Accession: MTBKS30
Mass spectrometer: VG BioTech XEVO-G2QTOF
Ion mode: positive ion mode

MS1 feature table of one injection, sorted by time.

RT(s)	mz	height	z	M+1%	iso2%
134	195.071	1.7e2	-	-	-
134	131.068	1.2e2	-	-	-
134	153.052	2.7e2	-	-	-
134	373.107	2.5e2	-	-	-
134	130.084	2.0e2	-	-	-
134	84.044	1.6e2	-	-	-
134	527.168	1.5e2	-	-	-
134	186.075	1.4e2	-	-	-
135	364.163	2.4e2	-	-	-
135	138.054	2.4e2	-	-	-
135	534.210	2.2e2	-	-	-
135	337.096	2.2e2	-	-	-
135	97.028	2.1e2	-	-	-
135	527.150	2.1e2	-	-	-
135	291.089	2.0e2	-	-	-
135	171.065	1.9e2	-	-	-
135	458.160	6.0e2	-	-	-
135	147.043	5.2e2	-	-	-
135	191.070	4.4e2	-	-	-
135	129.056	3.0e2	-	-	-
135	297.117	2.3e2	-	-	-
135	107.048	2.2e2	-	-	-
135	315.125	1.5e2	-	-	-
135	101.058	1.3e2	-	-	-
135	157.084	1.3e2	-	-	-
136	474.101	5.5e2	1	35	-
136	192.065	5.3e2	-	-	-
136	746.162	3.9e2	-	-	-
136	85.030	2.2e2	-	-	-
136	335.136	1.9e2	-	-	-
136	142.086	1.9e2	-	-	-
136	182.984	1.8e2	-	-	-
136	327.118	1.6e2	-	-	-
137	121.064	6.9e2	-	-	-
137	530.187	6.1e2	-	-	-
137	138.091	4.9e2	-	-	-
137	131.049	3.2e2	-	-	-
137	343.119	2.3e2	-	-	-
137	145.087	2.0e2	-	-	-
137	171.028	1.5e2	-	-	-
139	127.078	2.0e2	-	-	-
139	222.146	2.0e2	-	-	-
139	426.087	1.7e2	-	-	-
139	360.136	1.6e2	-	-	-
139	307.087	1.5e2	-	-	-
140	341.119	7.3e2	-	-	-
140	158.071	6.9e2	-	-	-
140	394.166	5.5e2	-	-	-
140	133.027	4.6e2	-	-	-
140	412.045	4.1e2	-	-	-
140	200.092	2.6e2	-	-	-
140	128.953	1.2e2	-	-	-
140	376.132	6.8e2	-	-	-
140	256.153	5.9e2	-	-	-
140	357.132	5.0e2	-	-	-
140	308.094	2.4e2	-	-	-
140	369.130	1.9e2	-	-	-
140	146.166	1.7e2	-	-	-
140	432.121	1.4e2	-	-	-
141	449.221	6.4e2	-	-	-
141	210.076	1.5e2	-	-	-
141	169.978	1.3e2	-	-	-
141	143.031	1.2e2	-	-	-
142	291.141	2.4e2	-	-	-
142	202.050	2.1e2	-	-	-
143	113.058	3.5e2	-	-	-
143	206.119	1.8e2	-	-	-
143	661.249	1.6e2	-	-	-
143	130.048	1.5e2	-	-	-
144	403.212	3.8e2	-	-	-
144	345.089	1.7e2	-	-	-
144	179.073	1.3e2	-	-	-
144	99.079	1.3e2	-	-	-
144	370.000	6.8e2	-	-	-
147	138.055	5.3e2	-	-	-
147	219.049	5.1e2	-	-	-
147	393.108	4.6e2	-	-	-
147	317.098	3.4e2	-	-	-
147	195.063	3.3e2	-	-	-
147	319.129	3.0e2	-	-	-
148	661.161	5.4e2	1	44	-
148	692.179	4.9e2	-	-	-
148	177.054	4.2e2	-	-	-
148	371.108	2.9e2	-	-	-
148	674.158	2.7e2	-	-	-
148	158.086	2.1e2	-	-	-
148	202.950	1.7e2	-	-	-
148	676.150	1.6e2	-	-	-
148	356.097	1.4e2	-	-	-
148	169.117	1.1e2	-	-	-
148	661.190	4.6e2	-	-	-
148	710.214	2.7e2	-	-	-
148	153.089	1.8e2	-	-	-
148	298.160	1.8e2	-	-	-
148	409.140	1.6e2	-	-	-
149	365.120	7.3e2	-	-	-
149	372.225	6.2e2	-	-	-
149	499.116	4.1e2	-	-	-
149	165.114	3.8e2	-	-	-
149	337.093	3.7e2	-	-	-
149	689.164	2.5e2	1	54	-
149	409.152	2.4e2	-	-	-
149	747.160	2.2e2	-	-	-
149	344.180	1.8e2	-	-	-
149	321.146	1.5e2	-	-	-
149	727.205	1.5e2	-	-	-
149	327.111	1.4e2	-	-	-
149	516.116	1.2e2	-	-	-
150	530.192	4.4e2	-	-	-
150	197.082	3.6e2	-	-	-
150	674.147	3.3e2	-	-	-
150	219.056	2.6e2	-	-	-
150	341.065	2.4e2	-	-	-
150	121.063	2.0e2	-	-	-
150	456.154	1.6e2	-	-	-
150	675.136	1.5e2	-	-	-
150	154.989	1.2e2	-	-	-
150	692.162	2.9e2	-	-	-
150	110.023	1.7e2	-	-	-
150	531.125	1.2e2	-	-	-
151	194.117	4.4e2	-	-	-
151	181.092	3.2e2	-	-	-
151	477.182	1.6e2	-	-	-
151	127.112	1.4e2	-	-	-
151	372.099	1.2e2	-	-	-
151	195.122	1.1e2	-	-	-
151	705.168	4.1e2	-	-	-
151	449.146	2.0e2	-	-	-
151	317.104	2.0e2	-	-	-
152	339.157	2.5e2	-	-	-
152	267.132	1.1e2	-	-	-
152	295.102	1.1e2	-	-	-
152	707.187	3.9e2	-	-	-
152	171.104	3.1e2	-	-	-
152	154.086	3.0e2	-	-	-
152	128.950	2.6e2	-	-	-
152	180.065	1.5e2	-	-	-
153	153.051	2.9e2	-	-	-
153	209.156	2.7e2	-	-	-
153	456.238	1.3e2	-	-	-
155	141.957	2.5e2	-	-	-
155	169.085	2.3e2	-	-	-
155	181.082	2.2e2	-	-	-
155	139.041	2.2e2	-	-	-
155	692.198	2.2e2	1	66	-
155	527.190	2.0e2	-	-	-
155	319.135	1.9e2	-	-	-
155	182.987	1.7e2	-	-	-
155	197.091	1.2e2	-	-	-
155	135.100	5.7e2	-	-	-
155	456.146	4.4e2	-	-	-
155	281.107	2.7e2	-	-	-
155	155.035	2.7e2	-	-	-
155	332.127	2.6e2	-	-	-
155	139.036	1.6e2	-	-	-
155	145.049	1.5e2	-	-	-
155	705.193	1.4e2	-	-	-
155	155.075	1.3e2	-	-	-
156	113.058	4.9e2	-	-	-
156	335.121	4.9e2	-	-	-
156	707.200	4.3e2	-	-	-
156	177.050	2.2e2	-	-	-
156	139.074	2.1e2	-	-	-
156	375.114	1.9e2	-	-	-
156	706.161	1.5e2	-	-	-
156	202.951	1.4e2	-	-	-
156	458.153	1.3e2	-	-	-
156	353.133	1.2e2	-	-	-
157	169.122	5.3e2	-	-	-
157	130.966	4.2e2	-	-	-
157	171.101	4.0e2	-	-	-
157	168.065	2.6e2	-	-	-
157	307.124	2.4e2	-	-	-
157	111.020	1.9e2	-	-	-
157	303.132	1.5e2	-	-	-
157	153.128	1.5e2	-	-	-
157	211.058	1.3e2	-	-	-
157	151.111	6.3e2	-	-	-
157	375.096	3.3e2	-	-	-
157	261.061	2.8e2	-	-	-
157	127.076	1.8e2	-	-	-
158	474.108	6.9e2	-	-	-
158	115.075	2.9e2	-	-	-
158	708.181	2.4e2	-	-	-
158	481.174	2.1e2	-	-	-
158	143.105	2.1e2	-	-	-
158	117.093	1.2e2	-	-	-
159	137.059	6.1e2	-	-	-
159	499.125	4.8e2	-	-	-
159	334.148	4.0e2	-	-	-
159	99.080	2.5e2	-	-	-
159	317.098	2.1e2	-	-	-
159	723.174	2.0e2	-	-	-
159	404.230	1.8e2	-	-	-
159	363.115	1.6e2	-	-	-
159	89.506	1.5e2	-	-	-
159	711.217	3.1e2	-	-	-
159	193.070	2.9e2	-	-	-
159	477.183	2.4e2	-	-	-
159	125.097	2.3e2	-	-	-
159	195.066	1.7e2	-	-	-
159	167.107	1.4e2	-	-	-
159	175.059	1.3e2	-	-	-
160	660.244	5.7e2	-	-	-
160	456.140	4.7e2	-	-	-
160	354.095	3.9e2	-	-	-
160	305.157	2.3e2	-	-	-
160	157.047	2.3e2	-	-	-
160	763.110	1.2e2	-	-	-
160	1063.284	3.1e2	-	-	-
160	135.044	2.4e2	-	-	-
160	1116.216	2.0e2	-	-	-
160	369.129	1.5e2	-	-	-
163	1117.206	7.4e2	-	-	-
163	660.261	5.3e2	-	-	-
163	288.015	3.3e2	-	-	-
163	1115.189	3.0e2	-	-	-
163	248.125	2.7e2	-	-	-
163	689.171	2.7e2	-	-	-
163	125.060	2.1e2	-	-	-
163	182.984	2.1e2	-	-	-
163	328.123	1.7e2	-	-	-
163	303.134	1.6e2	-	-	-
163	129.055	1.4e2	-	-	-
164	177.059	4.3e2	-	-	-
164	400.160	2.9e2	-	-	-
164	183.104	1.2e2	-	-	-
165	113.059	5.7e2	-	-	-
165	132.043	4.6e2	-	-	-
165	1013.960	3.5e2	-	-	-
165	207.134	3.0e2	-	-	-
165	518.130	2.9e2	-	-	-
165	382.209	2.8e2	-	-	-
165	377.090	1.8e2	-	-	-
165	346.147	1.6e2	-	-	-
166	1014.440	5.1e2	-	-	-
166	166.087	4.6e2	-	-	-
166	145.048	3.6e2	-	-	-
166	726.234	1.6e2	-	-	-
166	150.054	1.3e2	-	-	-
166	207.144	1.1e2	-	-	-
166	331.114	7.6e2	-	-	-
166	499.187	4.4e2	-	-	-
166	335.124	4.2e2	-	-	-
166	353.132	3.5e2	-	-	-
166	167.071	2.8e2	-	-	-
166	488.124	2.7e2	-	-	-
166	127.039	2.6e2	-	-	-
166	343.101	2.2e2	-	-	-
166	500.128	2.1e2	-	-	-
166	443.175	2.1e2	-	-	-
166	275.087	1.9e2	-	-	-
166	351.155	1.9e2	-	-	-
166	155.104	1.7e2	-	-	-
166	932.228	1.4e2	-	-	-
166	186.956	1.2e2	-	-	-
167	95.085	4.1e2	-	-	-
167	196.099	3.3e2	-	-	-
167	167.067	2.3e2	-	-	-
167	113.096	2.0e2	-	-	-
167	565.160	1.9e2	-	-	-
167	356.097	1.8e2	-	-	-
167	674.152	1.8e2	1	46	-
167	705.203	1.5e2	-	-	-
168	146.055	3.7e2	-	-	-
168	213.111	1.7e2	-	-	-
168	121.063	4.0e2	-	-	-
168	162.054	3.6e2	-	-	-
168	130.965	3.0e2	-	-	-
168	128.948	2.3e2	-	-	-
168	215.125	1.9e2	-	-	-
168	320.172	1.7e2	-	-	-
168	519.132	1.5e2	-	-	-
170	137.058	4.8e2	-	-	-
170	705.170	4.0e2	-	-	-
170	689.157	3.7e2	-	-	-
170	206.079	2.1e2	-	-	-
170	516.127	1.7e2	-	-	-
170	121.070	1.4e2	-	-	-
170	531.104	1.3e2	-	-	-
171	515.109	4.9e2	-	-	-
171	747.155	4.8e2	-	-	-
171	447.125	3.9e2	-	-	-
171	295.064	3.3e2	-	-	-
171	110.019	3.0e2	-	-	-
171	169.083	1.4e2	-	-	-
172	181.086	6.5e2	-	-	-
172	706.182	1.9e2	-	-	-
172	724.209	1.5e2	-	-	-
173	242.139	5.6e2	1	26	-
173	487.138	4.0e2	-	-	-
173	149.059	2.0e2	-	-	-
174	177.055	4.8e2	-	-	-
174	364.151	1.3e2	-	-	-
175	584.241	3.5e2	-	-	-
175	353.128	1.9e2	-	-	-
175	209.081	1.6e2	-	-	-
175	402.204	1.5e2	-	-	-
175	440.197	1.2e2	-	-	-
176	811.157	2.9e2	-	-	-
176	141.092	1.8e2	-	-	-
177	137.061	4.9e2	-	-	-
177	611.173	4.1e2	-	-	-
177	414.227	2.2e2	-	-	-
177	111.018	1.2e2	-	-	-
177	171.992	1.2e2	-	-	-
179	165.089	7.4e2	-	-	-
179	223.134	3.4e2	-	-	-
179	407.143	1.6e2	-	-	-
179	154.085	1.4e2	-	-	-
179	693.206	3.6e2	-	-	-
179	658.165	2.4e2	-	-	-
180	158.960	5.6e2	-	-	-
180	323.126	3.7e2	-	-	-
180	153.054	3.0e2	-	-	-
180	517.124	2.8e2	-	-	-
180	153.091	1.9e2	-	-	-
180	359.119	1.7e2	-	-	-
180	377.096	1.6e2	-	-	-
180	708.191	1.4e2	-	-	-
180	365.139	1.3e2	-	-	-
180	516.137	1.2e2	-	-	-
180	471.125	5.0e2	-	-	-
180	139.039	3.3e2	-	-	-
180	450.201	2.9e2	-	-	-
180	492.245	1.2e2	-	-	-
180	450.178	1.2e2	-	-	-
181	362.148	6.8e2	-	-	-
181	181.051	2.6e2	-	-	-
181	366.213	1.9e2	-	-	-
181	129.091	1.7e2	-	-	-
181	85.029	1.4e2	-	-	-
182	151.074	7.3e2	-	-	-
182	273.056	1.8e2	-	-	-
182	450.270	1.5e2	-	-	-
182	156.102	5.0e2	-	-	-
182	522.200	1.7e2	-	-	-
182	331.119	1.2e2	-	-	-
183	332.207	6.3e2	-	-	-
183	757.152	5.7e2	-	-	-
183	197.080	5.5e2	-	-	-
183	130.158	2.7e2	-	-	-
183	426.176	1.7e2	-	-	-
184	406.208	3.8e2	-	-	-
184	401.169	3.0e2	-	-	-
184	451.157	2.3e2	-	-	-
184	167.109	1.6e2	-	-	-
184	167.140	1.5e2	-	-	-
187	181.048	4.5e2	-	-	-
187	173.135	3.2e2	-	-	-
187	389.128	2.9e2	-	-	-
187	709.212	2.5e2	-	-	-
187	361.104	2.5e2	-	-	-
187	707.189	2.1e2	-	-	-
187	515.111	2.1e2	-	-	-
187	107.085	1.7e2	-	-	-
188	305.156	1.5e2	-	-	-
188	213.110	1.2e2	-	-	-
188	426.232	7.1e2	-	-	-
188	433.151	2.7e2	-	-	-
188	613.180	2.6e2	-	-	-
188	207.140	2.2e2	-	-	-
188	420.141	2.1e2	-	-	-
188	223.135	2.1e2	-	-	-
189	335.122	4.3e2	-	-	-
189	499.182	1.3e2	-	-	-
190	225.144	3.2e2	-	-	-
190	318.131	2.5e2	-	-	-
191	227.166	6.8e2	-	-	-
191	402.188	5.4e2	-	-	-
191	195.104	1.8e2	-	-	-
191	535.144	1.3e2	-	-	-
192	440.146	7.4e2	-	-	-
192	495.719	4.7e2	-	-	-
192	368.109	4.2e2	-	-	-
195	169.084	2.5e2	-	-	-
195	723.208	1.8e2	-	-	-
196	843.273	7.7e2	-	-	-
196	115.038	6.8e2	-	-	-
196	85.028	3.8e2	-	-	-
196	169.049	3.5e2	-	-	-
197	127.039	6.8e2	-	-	-
197	427.153	6.7e2	-	-	-
198	365.131	4.1e2	-	-	-
198	769.335	3.2e2	-	-	-
200	1219.291	5.1e2	-	-	-
200	359.172	3.0e2	-	-	-
200	125.097	1.7e2	-	-	-
202	308.098	3.8e2	-	-	-
202	127.111	2.8e2	-	-	-
202	179.106	2.6e2	-	-	-
202	109.102	2.4e2	-	-	-
203	434.273	7.0e2	-	-	-
203	171.101	3.6e2	-	-	-
203	197.112	3.4e2	-	-	-
203	428.168	2.7e2	-	-	-
203	181.050	2.2e2	-	-	-
205	151.111	6.0e2	-	-	-
205	153.129	2.6e2	-	-	-
205	639.258	1.6e2	-	-	-
